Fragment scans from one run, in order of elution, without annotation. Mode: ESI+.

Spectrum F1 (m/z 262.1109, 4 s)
• mz:72.0091 int:2
• mz:73.0474 int:42
• mz:87.9692 int:2
• mz:91.0578 int:65
• mz:221.0858 int:8
• mz:239.0949 int:100

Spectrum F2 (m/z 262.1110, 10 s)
• mz:73.0474 int:39
• mz:91.0578 int:61
• mz:143.9327 int:2
• mz:147.9268 int:2
• mz:159.8575 int:2
• mz:221.0842 int:12
• mz:239.0950 int:100
• mz:239.1372 int:3

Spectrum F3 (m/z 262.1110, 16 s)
• mz:73.0474 int:37
• mz:91.0579 int:63
• mz:181.0094 int:2
• mz:188.8849 int:2
• mz:221.0851 int:7
• mz:223.2066 int:4
• mz:239.0951 int:100
• mz:243.9990 int:2

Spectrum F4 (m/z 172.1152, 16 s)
• mz:64.0799 int:1
• mz:72.0448 int:3
• mz:73.0474 int:26
• mz:75.0267 int:2
• mz:83.0863 int:1
• mz:89.0716 int:2
• mz:90.0747 int:1
• mz:91.0579 int:48
• mz:92.0571 int:2
• mz:93.0368 int:3
• mz:98.0422 int:1
• mz:113.0657 int:5
• mz:116.0528 int:4
• mz:130.0684 int:2
• mz:131.0692 int:1
• mz:168.0508 int:1
• mz:172.1152 int:100

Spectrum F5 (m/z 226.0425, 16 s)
• mz:57.0706 int:5
• mz:64.9084 int:5
• mz:85.0120 int:5
• mz:192.1785 int:5
• mz:226.0432 int:100

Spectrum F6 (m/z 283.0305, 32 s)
• mz:69.0700 int:10
• mz:73.0720 int:9
• mz:87.0306 int:9
• mz:90.9767 int:9
• mz:147.0029 int:19
• mz:165.0237 int:9
• mz:200.0678 int:11
• mz:224.1123 int:12
• mz:267.0013 int:11
• mz:268.9774 int:100

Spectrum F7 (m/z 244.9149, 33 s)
• mz:90.9771 int:100
• mz:108.9490 int:31
• mz:221.9315 int:11

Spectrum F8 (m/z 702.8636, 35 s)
• mz:90.9771 int:73
• mz:158.9641 int:60
• mz:226.9514 int:100
• mz:294.9388 int:2
• mz:362.9262 int:6
• mz:430.9121 int:1

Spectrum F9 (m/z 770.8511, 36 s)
• mz:90.9771 int:60
• mz:158.9640 int:52
• mz:217.7506 int:2
• mz:226.9513 int:100
• mz:294.9389 int:3
• mz:362.9260 int:12
• mz:430.9143 int:2

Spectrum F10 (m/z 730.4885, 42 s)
• mz:58.9205 int:6
• mz:74.0971 int:100
• mz:75.1004 int:8
• mz:147.1862 int:13
• mz:183.1620 int:57
• mz:185.1606 int:18
• mz:188.2087 int:6
• mz:192.0679 int:6
• mz:216.7617 int:19
• mz:229.1099 int:7
• mz:238.0814 int:6
• mz:296.8059 int:5
• mz:303.3358 int:11
• mz:342.6967 int:8
• mz:445.3154 int:6
• mz:511.2868 int:6
• mz:537.0679 int:6

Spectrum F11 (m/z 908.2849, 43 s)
• mz:74.0970 int:100
• mz:94.0656 int:3
• mz:224.1248 int:3
• mz:224.1467 int:3
• mz:227.1117 int:29
• mz:229.1096 int:21
• mz:410.3650 int:2
• mz:554.9261 int:2

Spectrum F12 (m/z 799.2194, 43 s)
• mz:57.0706 int:3
• mz:74.0970 int:100
• mz:147.1855 int:2
• mz:227.1116 int:16
• mz:229.1099 int:12

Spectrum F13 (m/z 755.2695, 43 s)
• mz:57.0705 int:3
• mz:74.0970 int:100
• mz:128.9262 int:1
• mz:130.9487 int:1
• mz:147.1853 int:2
• mz:227.1119 int:16
• mz:229.1099 int:16
• mz:303.3333 int:2
• mz:314.7282 int:1

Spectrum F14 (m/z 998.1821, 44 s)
• mz:74.0970 int:100
• mz:147.1855 int:2
• mz:227.1116 int:26
• mz:229.1096 int:26

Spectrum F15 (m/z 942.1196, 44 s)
• mz:74.0970 int:100
• mz:147.1858 int:2
• mz:227.1117 int:24
• mz:229.1097 int:24

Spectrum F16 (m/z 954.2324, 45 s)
• mz:74.0970 int:100
• mz:75.1002 int:1
• mz:147.1853 int:2
• mz:227.1117 int:22
• mz:229.1096 int:27
• mz:303.3165 int:1

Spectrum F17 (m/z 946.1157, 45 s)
• mz:74.0970 int:100
• mz:75.1003 int:4
• mz:147.1856 int:1
• mz:227.1114 int:10
• mz:228.1156 int:1
• mz:229.1097 int:38
• mz:229.1364 int:1
• mz:230.1104 int:1

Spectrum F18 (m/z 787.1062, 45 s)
• mz:71.8831 int:3
• mz:74.0970 int:100
• mz:227.1122 int:17
• mz:229.1102 int:11
• mz:259.1693 int:10
• mz:303.3188 int:9
• mz:303.9422 int:4
• mz:403.6780 int:3

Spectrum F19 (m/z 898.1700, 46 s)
• mz:74.0970 int:100
• mz:147.1854 int:3
• mz:227.1117 int:22
• mz:229.1097 int:26
• mz:303.3453 int:2

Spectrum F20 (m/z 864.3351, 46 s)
• mz:74.0970 int:100
• mz:147.1857 int:3
• mz:183.1621 int:3
• mz:227.1116 int:34
• mz:229.1097 int:30
• mz:245.1541 int:1
• mz:382.1265 int:1

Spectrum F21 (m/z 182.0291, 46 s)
• mz:80.9456 int:6
• mz:98.9559 int:2
• mz:116.9665 int:16
• mz:122.0060 int:1
• mz:130.9819 int:20
• mz:131.9531 int:2
• mz:144.9619 int:2
• mz:144.9975 int:13
• mz:146.9768 int:1
• mz:149.0295 int:2
• mz:150.0375 int:2
• mz:153.9779 int:8
• mz:154.9819 int:2
• mz:156.9976 int:7
• mz:159.0131 int:100
• mz:159.9844 int:1
• mz:168.0135 int:1
• mz:173.0287 int:2
• mz:175.0080 int:4

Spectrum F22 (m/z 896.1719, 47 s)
• mz:74.0970 int:100
• mz:87.0657 int:4
• mz:125.8593 int:4
• mz:147.1859 int:5
• mz:171.8773 int:4
• mz:183.1624 int:18
• mz:185.1594 int:9
• mz:188.9160 int:4
• mz:227.1139 int:20
• mz:229.1103 int:13
• mz:259.1688 int:7
• mz:261.3242 int:4
• mz:349.6543 int:5
• mz:403.2953 int:6
• mz:404.2297 int:4

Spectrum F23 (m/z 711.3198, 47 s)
• mz:57.0706 int:2
• mz:74.0970 int:100
• mz:75.1004 int:1
• mz:147.1855 int:3
• mz:183.1622 int:4
• mz:185.1594 int:2
• mz:227.1116 int:19
• mz:229.1096 int:26

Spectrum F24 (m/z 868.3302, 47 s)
• mz:74.0970 int:100
• mz:75.1008 int:3
• mz:147.1862 int:2
• mz:183.1630 int:3
• mz:185.1590 int:2
• mz:224.1425 int:2
• mz:227.1119 int:13
• mz:229.1096 int:49
• mz:384.1286 int:2
• mz:395.4235 int:2
• mz:420.0975 int:2
• mz:518.2451 int:2
• mz:622.3732 int:1
• mz:854.5296 int:2

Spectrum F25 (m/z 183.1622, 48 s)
• mz:57.0706 int:9
• mz:74.0970 int:100
• mz:81.0340 int:2
• mz:81.0705 int:2
• mz:95.0858 int:3
• mz:105.0337 int:1
• mz:113.9638 int:2
• mz:116.9665 int:3
• mz:117.9665 int:2
• mz:130.9821 int:6
• mz:131.9832 int:2
• mz:144.9975 int:17
• mz:145.9983 int:2
• mz:155.9738 int:2
• mz:156.0809 int:2
• mz:157.9975 int:1
• mz:159.0134 int:5
• mz:160.0140 int:17
• mz:165.0910 int:17
• mz:165.9780 int:4
• mz:166.0652 int:14
• mz:167.0732 int:2

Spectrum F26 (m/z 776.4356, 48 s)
• mz:74.0970 int:100
• mz:95.9488 int:2
• mz:103.1063 int:2
• mz:147.1855 int:5
• mz:183.1624 int:16
• mz:185.1590 int:9
• mz:200.9189 int:3
• mz:224.1364 int:5
• mz:227.1119 int:29
• mz:229.1095 int:39
• mz:303.3197 int:3
• mz:338.1763 int:3
• mz:467.8354 int:3
• mz:514.4526 int:3
• mz:573.3785 int:2

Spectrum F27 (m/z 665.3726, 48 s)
• mz:74.0970 int:100
• mz:183.1626 int:12
• mz:205.0065 int:5
• mz:218.1435 int:9
• mz:218.1692 int:15
• mz:227.1120 int:29
• mz:229.1100 int:19
• mz:303.3367 int:8
• mz:433.8100 int:4

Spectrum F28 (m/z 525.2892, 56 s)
• mz:158.1454 int:1
• mz:195.1042 int:3
• mz:196.1134 int:2
• mz:197.1075 int:19
• mz:211.1233 int:3
• mz:212.1308 int:100
• mz:212.1647 int:2
• mz:286.1469 int:1
• mz:298.1334 int:2
• mz:301.1704 int:18
• mz:302.1656 int:3
• mz:313.1588 int:6
• mz:314.1660 int:3
• mz:316.1791 int:1
• mz:317.1895 int:4
• mz:334.3763 int:1
• mz:484.2630 int:4
• mz:510.2604 int:3
• mz:512.3154 int:1
• mz:525.2891 int:51

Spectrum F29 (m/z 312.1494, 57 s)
• mz:74.0968 int:2
• mz:106.0652 int:5
• mz:108.0809 int:3
• mz:133.0753 int:2
• mz:180.0809 int:3
• mz:181.0886 int:100
• mz:182.0960 int:3
• mz:194.0966 int:2
• mz:206.0839 int:2
• mz:208.1003 int:1
• mz:209.1069 int:3
• mz:259.0159 int:1
• mz:270.1161 int:5
• mz:271.1230 int:4
• mz:272.1310 int:26
• mz:284.1230 int:5
• mz:285.1385 int:5
• mz:286.1465 int:21
• mz:287.1525 int:7
• mz:298.1348 int:7
• mz:299.1412 int:89
• mz:300.1482 int:2

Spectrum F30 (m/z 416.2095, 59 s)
• mz:74.0970 int:100
• mz:218.0122 int:27
• mz:401.1745 int:31

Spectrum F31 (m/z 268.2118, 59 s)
• mz:57.0706 int:9
• mz:74.0970 int:100
• mz:103.0650 int:3
• mz:124.0867 int:7
• mz:125.0902 int:5
• mz:136.0614 int:8
• mz:152.0566 int:14
• mz:216.8909 int:14
• mz:220.8859 int:4
• mz:224.1301 int:4
• mz:234.9010 int:12
• mz:244.8857 int:15

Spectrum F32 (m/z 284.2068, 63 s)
• mz:52.9106 int:5
• mz:57.0707 int:6
• mz:74.0970 int:100
• mz:96.9392 int:5
• mz:269.9826 int:7

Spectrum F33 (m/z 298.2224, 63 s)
• mz:57.0705 int:11
• mz:74.0970 int:100
• mz:75.8904 int:3
• mz:152.0563 int:21
• mz:161.9556 int:2
• mz:257.0222 int:3
• mz:264.8941 int:3

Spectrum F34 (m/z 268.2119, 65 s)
• mz:57.0706 int:9
• mz:65.8886 int:3
• mz:74.0971 int:100
• mz:125.0925 int:3
• mz:136.0611 int:3
• mz:216.8914 int:12
• mz:216.9671 int:11
• mz:216.9939 int:13
• mz:234.9018 int:10
• mz:244.8856 int:11
• mz:256.9836 int:3

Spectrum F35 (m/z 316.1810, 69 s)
• mz:74.0967 int:7
• mz:74.9076 int:3
• mz:94.9479 int:3
• mz:104.0636 int:3
• mz:122.0966 int:3
• mz:138.1110 int:4
• mz:195.0909 int:6
• mz:198.1152 int:4
• mz:210.1151 int:99
• mz:210.1379 int:4
• mz:223.1207 int:3
• mz:224.1189 int:8
• mz:225.1249 int:8
• mz:286.1341 int:6
• mz:300.1499 int:21
• mz:301.1570 int:100
• mz:316.1792 int:90

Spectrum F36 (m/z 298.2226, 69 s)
• mz:57.0706 int:10
• mz:74.0971 int:100
• mz:89.0602 int:3
• mz:101.0603 int:3
• mz:152.0568 int:72
• mz:164.9767 int:3
• mz:166.0720 int:5
• mz:260.7477 int:3
• mz:284.0318 int:5

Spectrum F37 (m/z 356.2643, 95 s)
• mz:57.0707 int:11
• mz:73.0474 int:5
• mz:74.0971 int:100
• mz:84.9760 int:5
• mz:91.0581 int:13
• mz:224.1187 int:8
• mz:265.3117 int:5
• mz:285.0104 int:4
• mz:286.0096 int:12

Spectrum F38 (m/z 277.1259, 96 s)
• mz:57.0706 int:13
• mz:171.1379 int:8
• mz:217.8113 int:4
• mz:224.1214 int:6
• mz:235.1697 int:38
• mz:253.8808 int:7
• mz:259.1155 int:100
• mz:277.1259 int:46

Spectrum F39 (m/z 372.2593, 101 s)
• mz:57.0707 int:10
• mz:72.9975 int:5
• mz:73.0475 int:11
• mz:74.0971 int:100
• mz:91.0580 int:26
• mz:275.7779 int:4
• mz:285.0092 int:5
• mz:286.0103 int:8
• mz:354.1967 int:5

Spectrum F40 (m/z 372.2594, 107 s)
• mz:57.0706 int:7
• mz:59.9775 int:3
• mz:73.0474 int:6
• mz:74.0970 int:100
• mz:91.0578 int:17
• mz:103.8610 int:3
• mz:199.9371 int:3
• mz:286.0098 int:10
• mz:292.0693 int:4

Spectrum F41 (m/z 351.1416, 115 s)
• mz:65.9822 int:5
• mz:74.0968 int:18
• mz:221.0370 int:13
• mz:263.0770 int:8
• mz:303.3224 int:5
• mz:307.1064 int:8
• mz:333.1521 int:38
• mz:351.1392 int:100

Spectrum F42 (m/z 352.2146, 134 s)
• mz:74.0971 int:12
• mz:174.1132 int:3
• mz:220.8158 int:5
• mz:223.1225 int:11
• mz:237.1391 int:3
• mz:246.7762 int:2
• mz:280.1559 int:3
• mz:295.1806 int:100
• mz:295.2182 int:4
• mz:347.8610 int:3
• mz:352.2151 int:34

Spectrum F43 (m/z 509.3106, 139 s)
• mz:57.0705 int:3
• mz:74.0970 int:100
• mz:283.1754 int:10
• mz:303.3148 int:2
• mz:356.2638 int:13

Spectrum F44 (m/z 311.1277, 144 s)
• mz:84.9602 int:53
• mz:102.9707 int:6
• mz:198.0437 int:17
• mz:216.0543 int:100
• mz:220.1125 int:1
• mz:234.0650 int:23
• mz:239.0706 int:3

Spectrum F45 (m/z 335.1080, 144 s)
• mz:60.0070 int:1
• mz:116.9661 int:2
• mz:144.9613 int:1
• mz:168.9972 int:2
• mz:194.0294 int:1
• mz:210.0240 int:10
• mz:212.0396 int:13
• mz:222.0252 int:2
• mz:227.0268 int:2
• mz:240.0345 int:100
• mz:254.0499 int:1
• mz:263.0502 int:2
• mz:291.1185 int:1
• mz:303.1417 int:2
• mz:307.1130 int:4
• mz:335.1079 int:16

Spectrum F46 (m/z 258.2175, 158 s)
• mz:57.0706 int:10
• mz:74.0970 int:100
• mz:112.0761 int:2
• mz:185.1278 int:1

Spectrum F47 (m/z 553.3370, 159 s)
• mz:56.9790 int:3
• mz:74.0970 int:100
• mz:174.9996 int:3
• mz:224.1428 int:8
• mz:242.9998 int:3
• mz:290.7438 int:4
• mz:324.9150 int:4
• mz:327.2022 int:11
• mz:400.2916 int:15
• mz:428.1714 int:3
• mz:531.1989 int:3

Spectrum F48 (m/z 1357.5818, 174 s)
• mz:663.2958 int:5
• mz:664.2959 int:7
• mz:896.4311 int:6
• mz:912.4409 int:25
• mz:913.4440 int:76
• mz:914.4465 int:100
• mz:930.4525 int:7
• mz:931.4541 int:27
• mz:932.4579 int:35
• mz:993.4065 int:9
• mz:994.4146 int:10
• mz:998.4874 int:17
• mz:999.4868 int:28
• mz:1016.5099 int:5
• mz:1017.4965 int:11
• mz:1079.4559 int:7
• mz:1125.4541 int:22
• mz:1126.4550 int:42
• mz:1210.4916 int:20
• mz:1211.4958 int:60
• mz:1272.5405 int:9
• mz:1357.5848 int:19

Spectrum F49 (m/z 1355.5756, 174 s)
• mz:604.2564 int:2
• mz:606.2714 int:4
• mz:663.2937 int:9
• mz:742.3365 int:4
• mz:782.3671 int:4
• mz:785.3418 int:4
• mz:800.3688 int:3
• mz:801.3701 int:2
• mz:853.4064 int:3
• mz:894.4306 int:5
• mz:912.4412 int:100
• mz:930.4514 int:35
• mz:938.4420 int:3
• mz:955.4486 int:2
• mz:992.4081 int:9
• mz:997.4815 int:23
• mz:1015.4917 int:9
• mz:1077.4468 int:5
• mz:1124.4495 int:29
• mz:1209.4900 int:39
• mz:1270.5326 int:5
• mz:1355.5750 int:9

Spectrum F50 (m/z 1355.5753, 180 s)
• mz:604.2561 int:2
• mz:606.2717 int:5
• mz:663.2923 int:8
• mz:742.3283 int:3
• mz:782.3615 int:4
• mz:785.3379 int:3
• mz:800.3651 int:3
• mz:853.4015 int:2
• mz:894.4297 int:4
• mz:912.4415 int:100
• mz:930.4528 int:37
• mz:930.6624 int:2
• mz:938.4401 int:3
• mz:955.4431 int:3
• mz:992.4073 int:9
• mz:997.4808 int:26
• mz:1015.4896 int:9
• mz:1077.4535 int:6
• mz:1124.4506 int:32
• mz:1209.4896 int:43
• mz:1270.5356 int:6
• mz:1355.5834 int:10

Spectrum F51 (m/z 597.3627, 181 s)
• mz:57.0704 int:5
• mz:74.0970 int:100
• mz:89.0599 int:3
• mz:133.0863 int:4
• mz:177.1130 int:2
• mz:177.1584 int:1
• mz:200.0089 int:1
• mz:366.4145 int:1
• mz:371.2271 int:11
• mz:444.3169 int:14

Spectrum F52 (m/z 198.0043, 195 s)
• mz:91.0547 int:39
• mz:106.0654 int:1
• mz:148.0218 int:1
• mz:149.0295 int:1
• mz:165.0246 int:1
• mz:181.0013 int:34
• mz:181.1007 int:2
• mz:198.0041 int:100

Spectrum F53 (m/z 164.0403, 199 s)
• mz:123.0138 int:2
• mz:135.0138 int:27
• mz:136.0216 int:100
• mz:140.9825 int:1
• mz:150.0009 int:9
• mz:164.0402 int:35

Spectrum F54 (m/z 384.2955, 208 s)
• mz:57.0707 int:6
• mz:74.0970 int:100
• mz:79.9104 int:5
• mz:144.0754 int:6
• mz:173.9971 int:5
• mz:209.9175 int:5
• mz:218.1863 int:15
• mz:218.2116 int:15
• mz:250.1095 int:6
• mz:303.3199 int:9

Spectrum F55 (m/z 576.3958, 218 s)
• mz:57.0706 int:8
• mz:74.0970 int:100
• mz:89.0605 int:8
• mz:133.0859 int:5
• mz:216.8830 int:13
• mz:216.9097 int:12
• mz:303.3159 int:4
• mz:317.7675 int:4
• mz:376.2704 int:3

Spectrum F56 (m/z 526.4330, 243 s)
• mz:55.0549 int:2
• mz:83.0861 int:3
• mz:100.1125 int:39
• mz:111.0444 int:2
• mz:127.0865 int:2
• mz:128.0706 int:3
• mz:139.0869 int:4
• mz:140.0708 int:2
• mz:182.1541 int:10
• mz:209.1649 int:32
• mz:210.1489 int:32
• mz:226.1913 int:11
• mz:227.1755 int:2
• mz:228.1595 int:2
• mz:308.2693 int:2
• mz:326.2795 int:7
• mz:335.2452 int:2
• mz:336.2277 int:11
• mz:343.3059 int:1
• mz:417.3223 int:2
• mz:435.3327 int:35
• mz:453.3435 int:100

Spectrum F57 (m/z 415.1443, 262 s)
• mz:57.0706 int:10
• mz:116.9664 int:21
• mz:130.9819 int:64
• mz:142.9818 int:11
• mz:156.9975 int:100
• mz:175.0081 int:75
• mz:187.0080 int:12
• mz:189.0240 int:10
• mz:200.9884 int:26
• mz:201.0235 int:46
• mz:215.0396 int:11
• mz:227.0029 int:75
• mz:231.0707 int:43
• mz:243.0708 int:11
• mz:245.0136 int:57
• mz:257.0493 int:34
• mz:283.0656 int:24
• mz:285.0084 int:60
• mz:299.1330 int:15
• mz:301.0762 int:16
• mz:341.0714 int:12
• mz:357.1388 int:14

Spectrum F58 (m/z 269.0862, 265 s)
• mz:57.0706 int:2
• mz:80.9456 int:7
• mz:98.9557 int:4
• mz:116.9664 int:20
• mz:130.9816 int:2
• mz:131.9533 int:1
• mz:139.9821 int:2
• mz:142.9818 int:82
• mz:154.9818 int:2
• mz:156.9975 int:17
• mz:158.9767 int:1
• mz:160.9924 int:8
• mz:168.9974 int:9
• mz:183.0126 int:3
• mz:187.0080 int:100
• mz:201.0232 int:2
• mz:210.0239 int:3
• mz:213.0237 int:46
• mz:217.0554 int:2
• mz:225.0610 int:4
• mz:243.0712 int:9
• mz:269.0864 int:14

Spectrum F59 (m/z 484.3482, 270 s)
• mz:57.0705 int:6
• mz:74.0970 int:100
• mz:95.0249 int:5
• mz:217.0794 int:35
• mz:303.3241 int:11

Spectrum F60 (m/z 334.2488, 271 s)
• mz:54.0240 int:1
• mz:74.0970 int:10
• mz:133.0284 int:2
• mz:160.0392 int:5
• mz:176.0706 int:71
• mz:216.1018 int:100

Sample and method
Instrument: Q Exactive HF
Preparation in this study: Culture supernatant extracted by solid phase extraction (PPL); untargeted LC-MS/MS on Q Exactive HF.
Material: culture supernatant
Extract: solid phase extraction (PPL)
Project: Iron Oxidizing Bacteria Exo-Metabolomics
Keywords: Non-targeted Metabolomics, Iron Oxidizing Bacteria, Exo-Metabolome
Repository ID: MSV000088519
